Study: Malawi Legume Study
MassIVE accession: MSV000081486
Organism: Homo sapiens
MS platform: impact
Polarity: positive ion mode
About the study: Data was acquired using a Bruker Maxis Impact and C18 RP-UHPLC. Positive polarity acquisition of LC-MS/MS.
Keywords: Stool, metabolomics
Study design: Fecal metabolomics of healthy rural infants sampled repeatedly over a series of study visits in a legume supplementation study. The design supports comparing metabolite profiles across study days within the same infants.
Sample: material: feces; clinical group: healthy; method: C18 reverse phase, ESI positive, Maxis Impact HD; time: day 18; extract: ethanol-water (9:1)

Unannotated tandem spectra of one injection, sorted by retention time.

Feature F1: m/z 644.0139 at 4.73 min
124.0925 [107]
177.1128 [90]
216.9336 [110]
247.1040 [102]
265.1463 [87]
282.0583 [84]
417.8431 [99]
438.9114 [102]
548.0071 [93]
644.0058 [999]

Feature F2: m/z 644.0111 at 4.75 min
102.0649 [173]
146.0940 [96]
166.0906 [72]
177.1131 [237]
298.1750 [118]
306.1145 [89]
494.5802 [123]
632.7130 [74]
641.1911 [81]
644.0107 [999]

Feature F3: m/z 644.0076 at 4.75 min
89.0597 [110]
133.0874 [226]
144.0835 [139]
168.1033 [90]
233.7926 [136]
309.1979 [100]
575.5184 [103]
598.4836 [108]
625.0876 [100]
644.0079 [999]

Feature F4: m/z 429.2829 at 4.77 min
133.0654 [147]
147.0477 [112]
158.9330 [157]
161.0161 [109]
209.1928 [102]
221.1618 [131]
239.0040 [96]
323.0972 [102]
410.2050 [102]
429.2883 [999]

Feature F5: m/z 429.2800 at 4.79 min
102.0675 [81]
157.0909 [87]
161.0155 [110]
255.2117 [115]
333.0586 [87]
342.1376 [84]
348.9663 [95]
371.0297 [104]
413.3073 [202]
429.2837 [999]

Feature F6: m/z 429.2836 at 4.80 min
143.0894 [126]
152.0160 [107]
199.1468 [145]
241.1954 [118]
255.2063 [112]
367.3007 [142]
387.2385 [148]
413.3050 [807]
414.2974 [140]
429.2815 [999]

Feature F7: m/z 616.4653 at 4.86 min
243.9425 [583]
245.9367 [716]
247.9330 [536]
289.9418 [721]
290.9277 [545]
393.9751 [788]
477.9975 [593]
540.0057 [999]
558.0154 [589]
616.4591 [993]

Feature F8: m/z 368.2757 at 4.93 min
85.0281 [386]
129.0882 [132]
244.9202 [119]
263.0175 [129]
282.8763 [115]
296.1228 [112]
299.0608 [112]
366.1423 [231]
366.2522 [119]
368.2804 [999]

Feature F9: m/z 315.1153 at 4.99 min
105.0345 [113]
106.0348 [27]
149.0150 [31]
149.0596 [999]
149.1285 [25]
150.0635 [113]
151.0645 [28]
209.2031 [25]
272.1399 [25]
279.0645 [25]

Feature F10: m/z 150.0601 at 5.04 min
82.0660 [200]
98.9946 [153]
105.0330 [999]
106.0408 [127]
129.0124 [200]
131.0018 [206]

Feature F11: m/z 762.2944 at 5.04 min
184.0659 [108]
241.1354 [197]
299.1408 [517]
342.2057 [92]
475.1690 [999]
476.1805 [312]
477.1602 [172]
538.0737 [89]
718.0225 [94]
718.9959 [92]

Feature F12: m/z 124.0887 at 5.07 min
83.0600 [50]
124.0864 [999]

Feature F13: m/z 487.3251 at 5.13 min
144.1040 [73]
162.1155 [92]
163.1186 [83]
264.0456 [67]
317.1694 [69]
413.0530 [94]
427.0804 [103]
442.5089 [115]
449.2572 [80]
487.3243 [999]

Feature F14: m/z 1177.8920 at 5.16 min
195.1395 [31]
339.2694 [34]
357.2810 [999]
358.2843 [286]
359.2872 [29]
375.2914 [113]
376.2951 [26]
785.5982 [328]
786.6018 [168]
787.6042 [64]

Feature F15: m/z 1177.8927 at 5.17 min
221.1536 [26]
357.2789 [999]
358.2835 [239]
359.2912 [30]
375.2903 [88]
376.2995 [30]
767.5850 [29]
785.5981 [347]
786.5980 [176]
787.6158 [36]

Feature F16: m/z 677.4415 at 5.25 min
133.0818 [176]
216.8699 [107]
265.8144 [91]
337.0994 [184]
365.1355 [322]
388.2472 [102]
401.6706 [96]
459.0587 [99]
629.2828 [96]
677.4435 [999]

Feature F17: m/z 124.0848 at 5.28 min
82.0708 [34]
124.0872 [999]

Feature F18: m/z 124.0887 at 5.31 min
83.0615 [96]
95.0883 [50]
107.0616 [33]
124.0863 [999]

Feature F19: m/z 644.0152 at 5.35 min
133.0843 [171]
142.0659 [120]
220.0231 [144]
232.1321 [126]
337.1049 [117]
344.2049 [114]
400.9999 [99]
491.1835 [96]
568.5779 [126]
644.0099 [999]

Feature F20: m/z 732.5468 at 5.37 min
117.0925 [440]
184.0807 [214]
187.1377 [176]
209.0843 [195]
233.1767 [245]
266.1667 [201]
301.1133 [182]
350.2668 [195]
472.0084 [207]
732.5397 [999]

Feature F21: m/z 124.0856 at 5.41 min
83.0567 [64]
107.0594 [61]
124.0858 [999]

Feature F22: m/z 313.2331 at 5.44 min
105.0341 [129]
149.0585 [999]
150.0660 [36]
166.0231 [40]
211.9423 [37]
212.0867 [44]
230.1362 [37]
268.0437 [44]
272.1034 [40]
313.2344 [135]

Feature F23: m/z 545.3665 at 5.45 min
106.0520 [107]
172.0536 [83]
219.1120 [101]
227.8908 [101]
239.9381 [95]
398.9571 [95]
446.0437 [116]
496.9763 [110]
542.3267 [95]
545.3626 [999]

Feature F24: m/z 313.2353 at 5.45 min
77.0401 [72]
95.0469 [86]
105.0329 [64]
116.0017 [57]
120.9866 [57]
149.0343 [109]
149.0591 [999]
252.0008 [59]
279.2324 [72]
313.2327 [558]

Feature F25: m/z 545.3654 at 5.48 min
80.9481 [48]
104.1032 [48]
151.1518 [58]
162.1091 [54]
168.1081 [54]
173.1156 [52]
337.0979 [123]
505.3031 [62]
542.3337 [62]
545.3683 [999]

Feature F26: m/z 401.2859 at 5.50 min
163.0766 [93]
177.0178 [78]
213.0627 [83]
246.9832 [85]
284.9648 [85]
309.9142 [80]
319.7238 [110]
377.0081 [88]
399.3122 [98]
401.2872 [999]

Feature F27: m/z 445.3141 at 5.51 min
87.0936 [68]
103.0421 [68]
118.9220 [66]
119.0822 [68]
230.1258 [85]
380.3403 [76]
412.0260 [95]
422.1960 [68]
443.3310 [95]
445.3124 [999]

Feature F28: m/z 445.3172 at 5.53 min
130.9999 [109]
197.0799 [116]
205.0681 [85]
270.0167 [85]
280.0682 [102]
292.1603 [88]
372.0276 [166]
403.0188 [166]
429.2457 [116]
445.3110 [999]

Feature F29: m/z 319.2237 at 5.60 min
171.1180 [60]
179.0051 [72]
196.0545 [54]
215.1397 [109]
239.1640 [66]
257.0619 [69]
276.9182 [54]
295.0409 [52]
317.2115 [66]
319.2276 [999]

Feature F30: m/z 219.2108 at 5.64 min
81.0687 [136]
105.0327 [133]
131.0017 [261]
135.1145 [165]
149.0123 [99]
167.0268 [194]
184.1029 [392]
195.1239 [152]
217.0746 [136]
219.2091 [999]

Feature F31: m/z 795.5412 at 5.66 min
233.1678 [23]
323.2487 [20]
325.9982 [21]
527.2817 [23]
610.9336 [22]
791.6055 [40]
792.5131 [21]
792.5951 [28]
793.4640 [20]
795.5431 [999]

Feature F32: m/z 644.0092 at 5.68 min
80.9488 [130]
89.0603 [238]
179.0720 [114]
179.1106 [133]
215.9893 [137]
258.1835 [111]
285.8529 [111]
417.4478 [124]
572.3372 [146]
644.0137 [999]

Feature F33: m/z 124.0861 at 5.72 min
83.0495 [42]
83.9757 [31]
84.0415 [22]
124.0876 [999]

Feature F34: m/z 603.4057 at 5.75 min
313.2733 [128]
341.3093 [493]
342.3034 [115]
360.0283 [118]
362.1440 [162]
363.7049 [132]
500.6716 [138]
562.3572 [122]
583.3139 [128]
603.4074 [999]

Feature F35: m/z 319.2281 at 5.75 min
172.9509 [64]
221.1172 [64]
238.8910 [64]
251.1147 [80]
259.0766 [64]
260.1489 [88]
294.9244 [64]
304.1045 [83]
317.2133 [99]
319.2248 [999]

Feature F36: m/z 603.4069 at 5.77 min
87.0471 [85]
188.1114 [73]
255.1594 [87]
337.1039 [121]
341.2956 [240]
357.9056 [77]
561.9481 [80]
588.3295 [80]
601.3246 [92]
603.4079 [999]

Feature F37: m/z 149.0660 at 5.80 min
77.0439 [272]
105.0345 [999]
130.0603 [182]
131.9979 [292]

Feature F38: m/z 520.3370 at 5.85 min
104.1051 [175]
105.1108 [65]
125.0007 [101]
143.0127 [26]
184.0737 [682]
185.0789 [47]
210.0933 [25]
468.5387 [41]
502.3268 [23]
520.3414 [999]

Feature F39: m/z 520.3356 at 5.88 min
104.1076 [404]
109.0984 [50]
146.9847 [118]
184.0730 [904]
185.0732 [58]
313.2697 [72]
337.1066 [58]
459.2547 [110]
518.3285 [151]
520.3405 [999]

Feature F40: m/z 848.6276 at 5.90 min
117.0930 [638]
123.1199 [352]
240.1002 [323]
278.8385 [247]
338.1144 [247]
349.2649 [266]
518.2950 [371]
587.7819 [295]
659.0320 [352]
848.6226 [999]

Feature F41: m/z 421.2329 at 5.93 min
109.0925 [62]
146.9798 [62]
180.9898 [115]
203.0351 [60]
321.1443 [219]
321.2445 [84]
337.2005 [104]
355.2151 [247]
419.1864 [183]
421.2339 [999]

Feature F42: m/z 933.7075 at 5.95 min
319.1953 [76]
337.2053 [499]
338.2093 [84]
343.2220 [236]
355.2162 [999]
356.2200 [228]
373.2273 [95]
635.4562 [815]
636.4600 [323]
637.4652 [74]

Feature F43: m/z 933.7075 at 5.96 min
261.1002 [112]
337.2052 [377]
338.2078 [65]
343.2229 [126]
355.2155 [934]
356.2181 [137]
373.2303 [74]
635.4556 [999]
636.4616 [383]
637.4642 [115]

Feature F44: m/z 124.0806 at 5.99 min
83.0605 [999]
83.0833 [922]
84.0576 [884]
108.0550 [692]
112.0291 [960]

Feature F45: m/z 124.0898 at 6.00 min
107.0575 [33]
124.0868 [999]

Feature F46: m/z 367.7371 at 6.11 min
104.1087 [354]
184.0746 [999]
228.9775 [320]
275.1508 [441]
277.1510 [422]
286.1575 [509]
293.1651 [543]
331.2169 [332]
365.1315 [317]
366.1380 [735]

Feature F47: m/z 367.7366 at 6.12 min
109.9411 [217]
161.0921 [246]
162.0226 [174]
167.0435 [261]
184.0784 [405]
268.1582 [227]
275.1570 [338]
277.1526 [999]
286.1550 [179]
366.1455 [265]

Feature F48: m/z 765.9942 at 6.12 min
104.1070 [701]
184.0723 [163]
313.2772 [280]
459.2503 [688]
460.2474 [257]
518.3217 [999]
519.3228 [519]
762.9849 [498]
763.4848 [613]
763.9909 [148]

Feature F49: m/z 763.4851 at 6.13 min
104.1073 [791]
184.0752 [178]
313.2750 [219]
459.2514 [676]
460.2541 [156]
515.3162 [133]
515.8141 [90]
518.3220 [999]
519.3279 [376]
763.4827 [173]

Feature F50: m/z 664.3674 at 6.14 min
104.1062 [132]
162.9461 [74]
313.2762 [74]
337.1072 [108]
459.2484 [275]
460.2505 [57]
518.3202 [999]
519.3307 [236]
524.5031 [56]
662.4568 [67]

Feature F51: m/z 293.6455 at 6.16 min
83.0831 [517]
85.0283 [844]
85.1027 [620]
141.0694 [517]
144.0812 [448]
147.0807 [999]
196.9234 [448]
214.9457 [448]
221.1308 [672]
261.1185 [603]

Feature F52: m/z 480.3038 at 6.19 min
162.1151 [126]
318.6799 [102]
337.1066 [116]
338.1099 [109]
339.2101 [109]
339.2899 [999]
340.2861 [105]
432.1719 [102]
462.2895 [112]
480.3066 [153]

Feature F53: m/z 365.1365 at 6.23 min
211.2048 [41]
275.1284 [49]
329.9977 [47]
341.1013 [49]
344.2781 [55]
348.3208 [43]
349.2574 [50]
363.1756 [41]
363.2538 [155]
365.1379 [999]

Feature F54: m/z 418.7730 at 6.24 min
130.0223 [75]
189.1371 [86]
266.9337 [69]
267.8658 [75]
277.1472 [75]
303.1824 [125]
314.8470 [69]
331.2166 [103]
345.2099 [69]
418.7719 [999]

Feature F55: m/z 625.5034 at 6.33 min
322.2275 [91]
322.7287 [32]
323.2561 [999]
324.2595 [184]
325.2355 [941]
326.2398 [156]
540.0090 [54]
558.0176 [30]
622.0289 [887]
623.0318 [264]

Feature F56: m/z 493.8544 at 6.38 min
86.0979 [40]
104.1072 [386]
124.9998 [137]
184.0737 [999]
185.0734 [35]
258.1102 [37]
313.2726 [42]
478.3268 [84]
479.3406 [25]

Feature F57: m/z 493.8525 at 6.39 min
86.0968 [31]
104.1073 [289]
124.9995 [103]
184.0737 [999]
185.0753 [45]
313.2721 [34]
478.3273 [46]

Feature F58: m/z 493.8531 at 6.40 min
86.0984 [26]
104.1074 [372]
124.9994 [103]
184.0740 [999]
185.0767 [22]
258.1106 [31]
313.2744 [61]
478.3243 [39]

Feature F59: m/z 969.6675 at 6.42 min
175.1260 [87]
351.2466 [206]
445.2762 [90]
446.1940 [96]
480.4032 [122]
592.2380 [186]
637.2438 [96]
918.8065 [138]
965.7232 [106]
969.6630 [999]

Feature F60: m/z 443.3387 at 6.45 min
101.0637 [86]
136.0777 [123]
165.0568 [490]
182.0822 [153]
249.8136 [80]
300.2697 [94]
326.2764 [80]
425.3133 [99]
441.3137 [179]
443.3350 [999]

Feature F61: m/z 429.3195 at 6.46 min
86.0311 [80]
160.9967 [80]
164.9345 [90]
166.0877 [62]
196.1857 [105]
273.1277 [62]
286.2385 [77]
427.1568 [92]
427.3063 [82]
429.3180 [999]

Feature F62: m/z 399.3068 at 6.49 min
85.0274 [149]
104.0071 [67]
144.1071 [64]
189.1659 [60]
211.1392 [58]
321.2112 [69]
341.2891 [67]
390.7819 [62]
397.2962 [146]
399.3071 [999]

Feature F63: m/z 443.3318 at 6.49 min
136.0708 [74]
182.0832 [80]
320.9960 [59]
329.2018 [76]
388.2540 [63]
389.1895 [69]
409.3548 [72]
440.3648 [74]
441.3242 [59]
443.3338 [999]

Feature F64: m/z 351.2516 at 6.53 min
137.1299 [33]
151.1008 [72]
319.1554 [37]
331.2986 [57]
333.3000 [35]
333.3327 [47]
334.3332 [29]
342.6712 [28]
348.7462 [28]
351.2516 [999]

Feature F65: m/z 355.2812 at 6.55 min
121.1000 [45]
142.9345 [50]
149.0970 [45]
265.2621 [45]
277.1404 [50]
338.3170 [52]
338.3434 [112]
353.1510 [47]
353.2075 [90]
355.2817 [999]

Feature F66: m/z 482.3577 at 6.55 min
104.1071 [295]
125.0002 [71]
184.0747 [229]
283.1732 [217]
337.1083 [94]
341.3045 [999]
342.3069 [94]
465.3801 [222]
480.3486 [380]
482.3629 [513]

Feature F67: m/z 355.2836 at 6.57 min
95.0169 [41]
135.1135 [52]
150.9736 [50]
184.0767 [64]
195.0572 [45]
303.1846 [100]
311.1934 [41]
340.0362 [45]
353.1260 [41]
355.2825 [999]

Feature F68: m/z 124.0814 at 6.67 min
83.0578 [956]
84.0463 [999]
112.0415 [695]

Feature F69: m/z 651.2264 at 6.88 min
337.0525 [33]
337.1045 [999]
338.1131 [265]
365.2672 [32]
505.2972 [49]
506.3268 [31]
508.5143 [105]
526.2984 [49]
571.0005 [29]
648.4370 [30]

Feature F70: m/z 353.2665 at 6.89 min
113.0230 [82]
148.0940 [82]
150.0646 [82]
170.1076 [88]
184.0719 [173]
311.0656 [82]
331.3082 [126]
335.2368 [103]
340.6870 [85]
353.2654 [999]

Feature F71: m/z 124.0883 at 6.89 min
83.0600 [20]
84.0430 [15]
107.0635 [13]
116.9705 [19]
124.0870 [999]

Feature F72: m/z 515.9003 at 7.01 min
223.0457 [68]
231.1433 [53]
313.2057 [54]
331.2153 [194]
350.2582 [999]
350.7615 [363]
351.2649 [96]
359.2606 [44]
387.2411 [101]
388.2446 [45]

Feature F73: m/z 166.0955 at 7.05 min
84.9600 [53]
85.0293 [66]
124.0872 [829]
125.0622 [38]
138.1015 [71]
139.1107 [49]
148.0671 [55]
148.0894 [60]
162.0073 [55]
166.0986 [999]

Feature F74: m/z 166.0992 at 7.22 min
107.0592 [108]
107.9716 [71]
108.0077 [66]
124.0489 [38]
124.0849 [999]
125.0763 [127]
125.0865 [143]
148.0877 [40]
151.0134 [63]
166.0968 [919]

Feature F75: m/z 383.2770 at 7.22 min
95.0862 [122]
124.0875 [86]
161.8483 [78]
197.0813 [89]
307.2133 [75]
325.2034 [143]
365.2874 [104]
367.3323 [113]
381.2111 [86]
383.2797 [999]

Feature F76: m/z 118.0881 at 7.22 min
100.1113 [45]
118.0865 [999]

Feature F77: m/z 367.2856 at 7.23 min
82.9548 [60]
85.1026 [70]
133.0822 [56]
167.0790 [65]
177.1624 [79]
212.2157 [84]
216.1855 [72]
350.9917 [95]
365.0900 [65]
365.1342 [999]

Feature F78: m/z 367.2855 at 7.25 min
93.0735 [72]
130.0813 [60]
190.0348 [75]
197.1130 [65]
200.0849 [65]
202.1373 [60]
365.0550 [82]
365.1012 [140]
365.1383 [999]
367.2868 [164]

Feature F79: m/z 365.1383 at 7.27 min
80.9487 [36]
100.1111 [36]
119.0847 [37]
125.0024 [49]
205.0617 [40]
305.1411 [40]
325.2050 [36]
363.2845 [45]
363.3716 [58]
365.1359 [999]

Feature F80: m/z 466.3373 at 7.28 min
294.1661 [128]
294.3167 [999]
295.3167 [122]
312.3351 [230]
313.3213 [165]
327.6828 [152]
392.2875 [165]
407.9269 [122]
448.3206 [155]
459.2842 [118]

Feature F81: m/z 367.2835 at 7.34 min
85.0998 [79]
121.1037 [105]
157.0154 [85]
215.1743 [82]
223.0301 [82]
252.8702 [89]
312.1620 [92]
364.1773 [155]
365.1365 [999]
365.3337 [122]

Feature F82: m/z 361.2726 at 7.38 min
130.8931 [82]
147.1093 [92]
163.0533 [86]
163.0774 [336]
165.0951 [128]
215.8606 [98]
226.9478 [92]
302.1515 [76]
304.1934 [86]
361.2706 [999]

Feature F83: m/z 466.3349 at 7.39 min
148.0446 [142]
188.0679 [110]
294.3169 [676]
295.3174 [197]
312.2944 [110]
312.3270 [202]
339.2861 [110]
421.3614 [126]
463.3843 [121]
466.3330 [999]

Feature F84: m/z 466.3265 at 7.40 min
131.1054 [101]
142.0155 [108]
188.0720 [126]
205.1079 [76]
294.3184 [820]
295.3199 [250]
312.3275 [310]
342.6580 [76]
448.3252 [119]
466.3283 [999]

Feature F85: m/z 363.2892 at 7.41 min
131.0499 [86]
137.0565 [107]
151.1004 [136]
158.9651 [181]
274.1156 [90]
280.2704 [95]
333.1791 [123]
361.1259 [111]
361.7438 [99]
363.2902 [999]

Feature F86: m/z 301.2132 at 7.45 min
83.0846 [12]
86.1052 [15]
86.1199 [11]
95.0882 [22]
240.2187 [10]
240.2408 [15]
258.2522 [170]
259.2596 [20]
276.2632 [35]
301.2132 [999]

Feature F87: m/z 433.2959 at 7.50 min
120.0818 [130]
151.0751 [69]
193.0895 [72]
218.0528 [78]
224.0122 [86]
233.7947 [75]
431.2430 [75]
431.2914 [176]
431.3561 [86]
433.2921 [999]

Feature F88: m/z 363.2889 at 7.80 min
119.0843 [203]
123.1186 [227]
149.0236 [999]
150.9702 [227]
216.9718 [284]
219.0274 [203]
226.9400 [374]
235.0038 [219]
265.1165 [195]
320.3009 [211]

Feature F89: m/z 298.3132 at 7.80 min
116.1107 [77]
179.0327 [82]
220.9993 [97]
237.1048 [80]
252.8724 [65]
256.2644 [139]
257.2433 [62]
258.1567 [77]
280.8555 [71]
298.3130 [999]

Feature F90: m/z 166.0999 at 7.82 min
84.0465 [36]
107.0611 [36]
123.0922 [36]
124.0875 [999]
125.0668 [62]
148.0889 [125]
149.0886 [58]
150.0613 [36]
150.0953 [27]
166.1001 [995]

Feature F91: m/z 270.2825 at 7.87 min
132.9845 [27]
148.0904 [50]
189.1258 [28]
192.9685 [61]
230.1377 [30]
231.1346 [24]
241.1618 [28]
253.1793 [26]
270.2803 [999]

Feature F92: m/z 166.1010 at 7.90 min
81.0486 [62]
84.0467 [32]
107.0620 [46]
124.0865 [639]
125.0710 [91]
125.0903 [59]
126.0880 [37]
141.0662 [61]
148.0917 [101]
166.0990 [999]

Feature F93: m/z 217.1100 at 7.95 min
80.9477 [999]
82.9436 [333]
131.0679 [596]
135.0917 [368]
157.0131 [438]
161.1326 [298]
202.0709 [281]
215.0862 [491]

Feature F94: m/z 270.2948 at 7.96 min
147.0149 [321]
148.0878 [963]
185.1289 [357]
215.1311 [309]
229.2238 [285]
230.0760 [321]
230.1425 [999]
231.1213 [285]
233.1874 [333]
235.1771 [309]

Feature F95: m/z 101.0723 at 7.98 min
98.0094 [44]
101.0719 [999]

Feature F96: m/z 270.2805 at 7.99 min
144.9252 [27]
148.0905 [43]
150.9914 [24]
153.0867 [27]
173.1265 [24]
175.1482 [27]
212.0937 [30]
228.1343 [31]
230.1383 [54]
270.2818 [999]

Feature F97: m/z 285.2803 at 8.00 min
80.9477 [137]
83.0871 [89]
85.0990 [108]
89.0584 [89]
95.0845 [95]
117.0863 [115]
199.1253 [80]
209.1866 [89]
243.1845 [86]
285.2825 [999]

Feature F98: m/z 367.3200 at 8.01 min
82.9454 [11]
159.1208 [11]
169.0380 [9]
175.0354 [9]
184.8883 [16]
208.8920 [10]
254.2357 [9]
365.1395 [200]
365.3044 [40]
367.3215 [999]

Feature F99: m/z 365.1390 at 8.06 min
124.0872 [51]
139.1168 [39]
158.9653 [116]
161.0236 [44]
175.1224 [43]
255.0700 [46]
363.1795 [61]
363.3161 [43]
363.3435 [66]
365.1379 [999]

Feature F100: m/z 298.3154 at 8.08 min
109.1050 [103]
121.1038 [85]
184.8882 [124]
211.0939 [94]
215.0935 [85]
252.8719 [133]
257.1542 [103]
263.2442 [76]
282.2872 [85]
298.3144 [999]

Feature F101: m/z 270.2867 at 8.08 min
97.0984 [64]
137.0810 [50]
149.1307 [61]
184.8998 [61]
187.1034 [50]
188.0995 [50]
230.0404 [50]
230.1373 [107]
249.2307 [55]
270.2842 [999]

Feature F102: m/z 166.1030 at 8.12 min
81.0450 [29]
84.0468 [86]
84.0835 [34]
109.0765 [35]
124.0881 [653]
125.0699 [79]
134.0980 [29]
148.0896 [98]
150.0656 [31]
166.0996 [999]

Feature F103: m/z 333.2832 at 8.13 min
80.9468 [131]
121.1016 [115]
149.0613 [999]
161.1303 [118]
208.1425 [93]
208.9552 [102]
245.2312 [112]
287.2463 [142]
288.2451 [96]
331.1365 [123]

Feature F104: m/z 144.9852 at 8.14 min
87.0182 [48]
104.0451 [110]
110.0605 [40]
118.0893 [58]
121.9666 [999]
123.9679 [72]
131.9623 [44]
132.0828 [72]
132.9632 [48]
144.9828 [319]

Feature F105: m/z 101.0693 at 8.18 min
83.0862 [159]
101.0725 [999]

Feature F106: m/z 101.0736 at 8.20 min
82.0650 [38]
101.0711 [999]

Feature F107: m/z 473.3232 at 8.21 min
249.0736 [479]
305.1300 [715]
361.1590 [76]
361.1953 [999]
362.2031 [264]
417.2584 [504]
418.2574 [124]
471.2872 [68]
471.3353 [302]
473.3235 [627]

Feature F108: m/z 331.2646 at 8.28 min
124.0829 [79]
149.0599 [336]
184.8879 [85]
207.1235 [217]
253.1867 [104]
313.1753 [104]
313.2244 [82]
329.1585 [154]
329.2028 [88]
331.2679 [999]

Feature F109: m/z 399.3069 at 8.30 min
85.0300 [604]
97.0649 [581]
135.0047 [464]
172.1254 [651]
226.9520 [720]
287.1213 [720]
353.2277 [534]
363.2822 [813]
393.1193 [534]
397.1875 [999]

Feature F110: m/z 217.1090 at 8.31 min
80.9477 [208]
90.9748 [79]
93.0415 [69]
132.0560 [66]
133.0956 [76]
135.0906 [86]
151.9444 [79]
172.1044 [79]
199.1078 [83]
217.1094 [999]

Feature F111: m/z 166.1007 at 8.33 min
85.0391 [17]
123.0910 [29]
124.0878 [738]
125.0877 [121]
148.0911 [43]
149.0665 [18]
150.0680 [53]
151.0732 [25]
166.0994 [999]

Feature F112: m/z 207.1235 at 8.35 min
124.0876 [253]
131.0596 [66]
148.0838 [143]
163.1032 [63]
165.1161 [132]
166.0995 [77]
166.1157 [118]
166.9575 [63]
168.0789 [47]
207.1263 [999]

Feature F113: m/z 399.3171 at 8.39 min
85.0303 [92]
115.0414 [89]
137.0561 [92]
147.0163 [106]
184.1141 [106]
235.0182 [96]
284.8134 [123]
362.2381 [127]
381.3582 [96]
399.3139 [999]

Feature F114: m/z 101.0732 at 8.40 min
83.0861 [103]
101.0722 [999]

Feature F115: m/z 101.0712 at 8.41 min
83.0873 [178]
101.0726 [999]

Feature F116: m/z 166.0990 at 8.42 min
82.9497 [34]
83.0579 [39]
84.0479 [37]
85.0431 [51]
123.0947 [33]
124.0881 [900]
125.0745 [116]
131.0377 [39]
148.0874 [42]
166.0994 [999]

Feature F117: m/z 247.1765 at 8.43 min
80.9482 [69]
124.0881 [999]
125.0904 [107]
164.1100 [24]
165.1196 [32]
189.1155 [46]
190.0971 [28]
206.1458 [138]
217.1455 [26]
229.2426 [29]

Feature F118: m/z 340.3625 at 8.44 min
80.9520 [77]
88.0766 [93]
183.0635 [35]
209.0847 [38]
297.1696 [38]
318.9485 [41]
338.1129 [454]
338.1702 [43]
338.3441 [45]
340.3636 [999]
